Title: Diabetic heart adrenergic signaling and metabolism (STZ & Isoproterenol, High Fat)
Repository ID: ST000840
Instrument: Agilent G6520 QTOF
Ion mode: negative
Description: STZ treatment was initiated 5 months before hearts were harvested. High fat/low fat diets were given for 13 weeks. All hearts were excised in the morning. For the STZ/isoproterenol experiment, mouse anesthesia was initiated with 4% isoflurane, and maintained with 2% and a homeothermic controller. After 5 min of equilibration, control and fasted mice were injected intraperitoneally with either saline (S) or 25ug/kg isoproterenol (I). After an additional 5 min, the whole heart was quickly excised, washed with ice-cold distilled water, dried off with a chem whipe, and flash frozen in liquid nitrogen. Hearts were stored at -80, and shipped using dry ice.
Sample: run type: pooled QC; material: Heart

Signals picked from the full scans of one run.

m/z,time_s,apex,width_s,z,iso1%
815.497,221,1.7e3,12,-,-
345.262,221,1.1e3,8,-,-
212.079,221,1.1e3,22,-,-
875.527,221,8.8e2,15,-,-
353.121,221,8.3e2,8,-,-
848.484,222,3.9e3,95,1,50
361.295,222,2.6e3,17,-,-
817.499,222,2.6e3,8,-,-
349.202,222,2.2e3,12,-,-
286.249,222,1.6e3,11,-,-
153.082,222,1.3e3,7,-,-
93.065,222,1.0e3,12,-,-
737.486,222,9.2e2,15,-,-
873.536,222,8.6e2,14,-,-
191.172,223,4.7e3,15,1,14
409.222,223,4.2e3,16,-,-
510.297,223,3.9e3,19,-,-
411.224,223,2.7e3,8,-,-
135.111,223,2.5e3,15,-,-
410.134,223,1.3e3,38,-,-
735.386,223,1.2e3,13,-,-
401.152,223,1.1e3,9,-,-
147.110,223,9.3e2,12,-,-
677.432,224,2.8e3,11,1,52
175.140,224,2.3e3,16,-,-
193.113,224,1.7e3,16,-,-
733.378,224,1.7e3,14,-,-
512.310,224,1.6e3,20,-,-
395.211,224,1.5e3,14,-,-
413.240,224,1.3e3,12,-,-
153.085,224,1.1e3,12,-,-
681.462,224,1.1e3,11,-,-
149.126,224,1.1e3,15,-,-
170.072,224,1.1e3,23,-,-
779.496,224,1.0e3,17,-,-
734.370,224,9.4e2,12,-,-
229.186,225,3.8e3,15,1,20
177.156,225,1.8e3,21,-,-
121.096,225,1.2e3,15,-,-
318.992,225,1.0e3,8,-,-
161.125,225,9.5e2,16,-,-
679.449,226,2.3e3,11,1,38
249.173,226,1.8e3,14,-,-
219.129,226,1.5e3,16,-,-
511.307,227,4.5e3,15,-,-
318.238,227,1.4e3,14,-,-
388.197,227,1.2e3,10,-,-
295.126,227,1.1e3,18,-,-
443.126,227,1.0e3,15,-,-
841.503,227,1.0e3,13,-,-
789.496,227,8.3e2,19,-,-
986.563,227,8.3e2,14,-,-
539.263,228,2.9e3,23,1,42
653.432,228,1.8e3,10,1,55
1159.949,228,1.1e3,15,-,-
397.221,228,1.1e3,11,-,-
423.229,228,9.3e2,13,-,-
278.044,228,9.2e2,13,-,-
762.501,228,8.4e2,15,-,-
336.286,229,4.0e3,17,-,-
319.250,229,3.9e3,14,-,-
804.500,229,2.0e3,32,-,-
218.025,229,1.7e3,6,-,-
633.468,230,1.9e3,13,1,39
363.309,231,3.6e3,18,-,-
316.223,231,2.9e3,14,-,-
231.202,231,2.3e3,16,-,-
631.449,231,1.7e3,14,-,-
632.467,231,1.6e3,16,-,-
655.450,231,1.2e3,13,-,-
764.492,231,9.3e2,7,-,-
709.371,231,9.0e2,10,-,-
991.926,231,8.2e2,9,-,-
1159.776,232,3.1e3,14,1,68
629.438,232,1.4e3,7,-,-
485.293,233,4.5e3,18,1,29
607.449,233,2.0e3,13,-,-
311.153,234,2.2e3,19,-,-
366.210,234,2.1e3,4,-,-
243.053,234,2.0e3,35,-,-
286.253,234,1.8e3,9,-,-
875.534,234,1.7e3,18,1,43
798.508,234,1.7e3,40,1,36
817.521,234,1.5e3,8,-,-
487.304,234,1.5e3,10,-,-
362.219,234,1.4e3,8,-,-
805.502,234,1.3e3,30,-,-
406.148,234,1.1e3,9,-,-
120.036,234,9.2e2,11,-,-
489.325,235,2.1e3,15,-,-
717.447,235,1.3e3,21,-,-
1138.806,236,2.6e3,13,1,70
487.309,236,1.5e3,17,-,-
609.462,236,1.2e3,4,-,-
687.391,236,1.2e3,11,-,-
806.509,236,1.1e3,13,-,-
608.455,236,1.0e3,8,-,-
611.478,236,9.1e2,10,-,-
848.486,237,2.3e3,10,-,-
778.490,238,3.2e3,31,1,37
263.225,238,2.0e3,16,-,-
605.435,238,1.8e3,13,-,-
493.305,238,1.3e3,13,-,-
925.470,238,8.7e2,8,-,-
481.272,239,2.8e3,13,-,-
291.222,239,2.7e3,15,-,-
263.228,239,1.7e3,9,-,-
321.233,240,3.9e3,10,-,-
286.262,240,2.9e3,11,-,-
923.467,240,1.4e3,20,-,-
299.251,240,1.4e3,6,-,-
767.500,240,9.7e2,8,-,-
743.458,241,4.4e3,30,1,55
585.466,241,4.3e3,16,1,39
294.241,241,2.7e3,14,-,-
797.505,241,2.6e3,46,-,-
868.513,241,2.6e3,50,-,-
724.505,241,1.8e3,44,-,-
420.293,241,1.6e3,17,-,-
1130.745,241,1.4e3,24,1,81
803.497,241,1.3e3,22,-,-
463.308,242,4.6e3,18,-,-
351.313,242,4.4e3,22,1,35
379.233,242,2.8e3,11,-,-
218.026,242,2.6e3,41,-,-
779.500,242,1.7e3,19,-,-
822.521,242,1.5e3,20,-,-
368.097,243,4.5e3,74,-,-
656.554,243,1.6e3,27,-,-
682.568,243,1.5e3,16,-,-
180.051,244,3.1e3,31,-,-
492.321,244,1.3e3,17,-,-
491.287,245,1.8e3,19,-,-
464.308,245,1.6e3,20,-,-
762.495,245,1.5e3,25,-,-
1037.832,245,1.5e3,8,-,-
338.190,245,1.4e3,5,-,-
186.999,246,4.0e3,7,-,-
271.230,246,3.0e3,14,-,-
101.019,246,2.1e3,34,-,-
819.501,246,2.0e3,28,-,-
766.513,246,1.9e3,26,-,-
823.525,246,1.6e3,39,-,-
597.409,246,1.5e3,6,-,-
361.221,247,4.7e3,19,1,32
261.213,247,3.0e3,16,-,-
788.500,247,1.3e3,51,-,-
1059.751,247,1.2e3,10,-,-
161.038,248,3.8e3,41,-,-
748.500,248,3.7e3,51,1,46
418.280,248,3.1e3,16,-,-
373.221,248,1.7e3,7,-,-
443.119,248,1.6e3,25,-,-
559.453,248,1.5e3,8,-,-
557.437,249,4.6e3,9,1,35
753.487,249,2.1e3,16,-,-
333.199,249,1.7e3,11,-,-
318.995,249,1.5e3,29,-,-
761.493,249,1.4e3,8,-,-
1106.748,250,3.5e3,12,1,77
457.266,250,3.3e3,13,-,-
874.532,250,3.1e3,42,-,-
237.211,250,2.6e3,8,-,-
924.464,250,1.9e3,47,-,-
202.994,250,1.8e3,4,-,-
1058.748,250,1.8e3,15,-,-
731.466,250,1.6e3,12,-,-
131.028,250,1.5e3,14,-,-
685.374,250,1.5e3,30,-,-
1082.748,251,3.4e3,16,1,69
900.549,251,3.4e3,38,-,-
1198.185,251,1.8e3,8,-,-
533.437,251,1.6e3,8,-,-
273.175,251,1.5e3,10,-,-
143.029,252,2.8e3,64,-,-
71.010,252,2.0e3,43,-,-
394.279,252,1.8e3,7,-,-
861.521,252,1.5e3,40,-,-
850.492,252,1.5e3,23,-,-
367.335,252,1.2e3,12,-,-
433.267,253,2.1e3,9,-,-
925.469,253,1.1e3,21,-,-
335.206,253,1.0e3,15,-,-
537.297,253,9.0e2,5,-,-
839.499,253,8.9e2,11,-,-
1174.187,254,2.6e3,9,1,48
901.552,254,2.3e3,36,-,-
467.302,254,2.3e3,10,-,-
828.519,254,1.9e3,42,-,-
875.537,254,1.7e3,16,-,-
239.121,254,1.0e3,7,-,-
860.519,255,2.7e3,40,-,-
95.009,255,2.1e3,63,-,-
661.378,255,1.2e3,7,1,63
475.273,255,1.0e3,8,-,-
826.498,255,9.7e2,53,-,-
844.532,255,9.2e2,4,-,-
922.464,256,2.3e3,45,1,59
557.273,256,2.1e3,18,1,42
263.192,256,1.9e3,9,-,-
